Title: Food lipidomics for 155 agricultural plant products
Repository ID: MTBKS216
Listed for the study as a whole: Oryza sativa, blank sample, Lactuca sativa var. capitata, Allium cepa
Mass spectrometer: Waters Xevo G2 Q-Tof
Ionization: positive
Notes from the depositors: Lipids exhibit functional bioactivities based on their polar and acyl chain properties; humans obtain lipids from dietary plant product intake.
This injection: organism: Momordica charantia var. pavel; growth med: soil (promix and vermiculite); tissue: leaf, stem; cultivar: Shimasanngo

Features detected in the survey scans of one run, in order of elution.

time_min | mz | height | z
0.05 | 111.0973 | 5.4e2 | -
0.08 | 144.9849 | 5.8e2 | -
0.09 | 199.1714 | 3.6e2 | -
0.09 | 190.9654 | 4.7e2 | -
0.11 | 170.1329 | 5.8e2 | -
0.11 | 144.9792 | 4.8e2 | -
0.12 | 171.1506 | 8.6e2 | -
0.13 | 149.0239 | 4.7e2 | -
0.13 | 391.2890 | 3.9e2 | -
0.13 | 144.9894 | 6.1e2 | -
0.13 | 114.0937 | 4.9e2 | -
0.16 | 190.9612 | 7.5e2 | -
0.17 | 146.9847 | 4.0e2 | -
0.17 | 149.9349 | 6.3e2 | -
0.17 | 111.0953 | 3.6e2 | -
0.18 | 170.1303 | 5.4e2 | -
0.18 | 188.9610 | 8.8e2 | -
0.19 | 197.0013 | 5.7e2 | -
0.19 | 171.1469 | 4.8e2 | -
0.21 | 147.9316 | 8.3e2 | -
0.21 | 170.1261 | 5.4e2 | -
0.21 | 197.0084 | 4.7e2 | -
0.23 | 111.0907 | 3.5e2 | -
0.24 | 847.3907 | 9.4e2 | -
0.24 | 851.4211 | 7.5e2 | -
0.24 | 224.0769 | 3.7e2 | -
0.24 | 305.1110 | 1.4e3 | -
0.25 | 184.0843 | 8.4e2 | -
0.25 | 849.4174 | 6.9e2 | -
0.25 | 143.0584 | 4.9e2 | -
0.25 | 894.4300 | 3.5e2 | -
0.25 | 826.4665 | 3.3e2 | -
0.25 | 687.3479 | 8.4e2 | -
0.25 | 207.0507 | 6.8e2 | -
0.25 | 203.0518 | 3.9e2 | -
0.25 | 127.0413 | 3.5e2 | -
0.26 | 333.1679 | 1.2e3 | -
0.26 | 233.0779 | 7.7e2 | -
0.26 | 425.1582 | 6.4e2 | -
0.26 | 176.9391 | 4.3e2 | -
0.26 | 240.1517 | 3.5e2 | -
0.26 | 409.1681 | 9.7e2 | -
0.26 | 235.1593 | 8.5e2 | -
0.26 | 123.0572 | 3.9e2 | -
0.26 | 270.1222 | 3.8e2 | -
0.26 | 891.4473 | 3.3e2 | -
0.27 | 176.0122 | 1.6e3 | -
0.27 | 122.9262 | 9.8e2 | -
0.27 | 182.1931 | 9.5e2 | -
0.27 | 150.0794 | 8.2e2 | -
0.27 | 359.1101 | 6.6e2 | -
0.27 | 849.3993 | 6.1e2 | -
0.27 | 287.0570 | 5.4e2 | -
0.27 | 893.4242 | 4.3e2 | -
0.27 | 593.1924 | 3.9e2 | -
0.27 | 151.0994 | 3.7e2 | -
0.27 | 194.9464 | 3.4e2 | -
0.28 | 689.3647 | 1.3e3 | 1
0.28 | 303.1134 | 7.0e2 | -
0.28 | 265.1561 | 6.6e2 | -
0.28 | 130.1642 | 4.6e2 | -
0.28 | 245.0059 | 4.2e2 | -
0.28 | 709.3926 | 3.7e2 | -
0.28 | 411.1902 | 3.7e2 | -
0.28 | 227.1621 | 3.7e2 | -
0.29 | 259.0243 | 1.3e3 | -
0.29 | 212.1182 | 6.1e2 | -
0.29 | 195.1240 | 6.0e2 | -
0.29 | 143.0370 | 5.2e2 | -
0.29 | 171.0285 | 4.1e2 | -
0.29 | 487.0796 | 3.5e2 | -
0.30 | 190.1002 | 8.8e2 | -
0.30 | 147.9377 | 8.8e2 | -
0.30 | 847.4006 | 7.4e2 | -
0.30 | 224.0812 | 7.4e2 | -
0.30 | 425.1626 | 5.0e2 | -
0.30 | 209.2093 | 4.1e2 | -
0.30 | 279.0953 | 4.0e2 | -
0.30 | 427.1802 | 3.8e2 | -
0.30 | 251.1425 | 1.5e3 | -
0.30 | 305.0604 | 1.1e3 | -
0.30 | 135.1029 | 7.1e2 | -
0.30 | 707.3745 | 6.8e2 | -
0.30 | 166.1103 | 4.3e2 | -
0.31 | 343.0646 | 1.4e3 | -
0.31 | 409.1625 | 1.2e3 | -
0.31 | 263.0194 | 1.1e3 | -
0.31 | 209.2047 | 4.4e2 | -
0.31 | 455.2054 | 4.4e2 | -
0.31 | 211.1359 | 4.3e2 | -
0.31 | 183.0977 | 3.4e2 | -
0.31 | 213.1156 | 3.3e2 | -
0.32 | 251.1392 | 1.7e3 | -
0.32 | 503.1857 | 8.5e2 | -
0.32 | 115.0386 | 8.2e2 | -
0.32 | 187.0848 | 6.0e2 | -
0.32 | 635.4081 | 5.6e2 | -
0.32 | 169.1296 | 5.5e2 | -
0.32 | 188.9647 | 3.9e2 | -
0.32 | 705.3623 | 3.8e2 | -
